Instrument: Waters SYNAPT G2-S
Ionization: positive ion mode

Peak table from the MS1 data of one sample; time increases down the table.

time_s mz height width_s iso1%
560 326.379 8.9e2 53 -
560 125.071 8.5e2 28 -
560 155.082 8.4e2 17 -
560 751.229 7.7e2 21 -
560 309.216 7.7e2 28 -
560 483.219 7.3e2 73 -
560 215.138 7.1e2 17 -
560 138.055 7.0e2 24 -
560 121.039 5.1e2 20 -
560 515.536 3.6e2 20 -
560 138.091 3.6e2 20 -
560 306.305 3.4e2 53 -
560 689.201 3.3e2 28 -
565 248.148 1.1e3 20 -
565 763.209 9.2e2 28 -
565 279.687 8.0e2 35 -
565 206.118 7.5e2 28 -
565 110.071 6.5e2 17 -
565 133.086 5.0e2 40 -
565 204.123 4.9e2 20 -
565 297.217 4.7e2 24 -
565 400.983 3.8e2 32 -
565 111.092 3.7e2 20 -
565 152.107 3.6e2 78 -
565 324.324 3.5e2 32 -
565 838.238 3.5e2 48 -
565 430.088 3.2e2 118 -
568 375.099 9.6e2 23 -
568 294.207 7.7e2 20 -
568 323.193 5.1e2 25 -
568 348.157 3.8e2 25 -
568 395.169 3.6e2 35 -
573 486.500 6.4e2 105 -
573 520.327 2.3e2 32 -
577 162.304 1.2e3 20 -
577 162.556 1.0e3 12 -
577 162.075 9.4e2 15 -
577 162.227 9.0e2 23 -
577 800.253 5.6e2 65 -
577 163.400 3.0e2 15 -
580 207.989 1.2e3 12 -
580 162.500 7.6e2 20 -
580 152.071 5.4e2 15 -
580 177.113 3.6e2 53 -
585 264.126 9.5e2 20 -
585 163.164 5.8e2 15 -
585 162.520 4.9e2 20 -
585 538.160 4.5e2 32 -
585 277.102 4.0e2 36 -
585 764.214 3.7e2 60 -
588 114.066 7.0e2 28 -
588 103.076 6.0e2 23 -
588 240.091 3.4e2 23 -
593 178.108 8.7e2 40 -
593 309.189 4.2e2 198 -
593 186.108 4.1e2 20 -
593 188.176 2.6e2 20 -
593 415.253 2.3e2 25 -
593 187.107 2.3e2 48 -
597 262.128 9.7e2 15 -
597 210.186 5.0e2 45 -
597 333.085 3.7e2 25 -
601 613.173 6.1e2 20 -
601 515.533 4.8e2 35 -
601 181.134 4.0e2 40 -
601 115.051 3.3e2 28 -
605 837.241 8.4e2 28 -
605 186.105 5.8e2 32 -
605 224.167 4.4e2 36 -
605 280.097 4.2e2 36 -
605 301.152 4.1e2 20 -
605 138.056 3.9e2 37 -
605 109.076 3.6e2 36 -
605 432.280 3.5e2 40 -
608 209.012 5.2e2 53 -
608 324.325 5.0e2 28 -
608 199.180 4.6e2 89 -
608 380.154 4.3e2 32 -
608 280.175 4.0e2 36 -
608 201.122 3.6e2 40 -
608 838.227 3.6e2 93 -
608 802.244 3.5e2 40 -
608 120.102 3.3e2 28 -
608 371.328 3.0e2 36 -
608 252.195 2.9e2 32 -
613 173.129 1.1e3 24 -
613 721.497 8.4e2 25 -
613 116.071 7.7e2 17 -
613 297.022 7.6e2 24 -
613 252.171 7.5e2 93 -
613 160.097 7.3e2 41 -
613 195.113 7.0e2 25 -
613 230.139 6.9e2 25 -
613 304.137 6.2e2 28 -
613 371.227 5.8e2 68 -
613 221.084 5.4e2 274 -
613 180.102 5.1e2 21 -
613 222.133 4.5e2 41 -
613 127.073 4.2e2 37 -
613 294.155 4.1e2 32 -
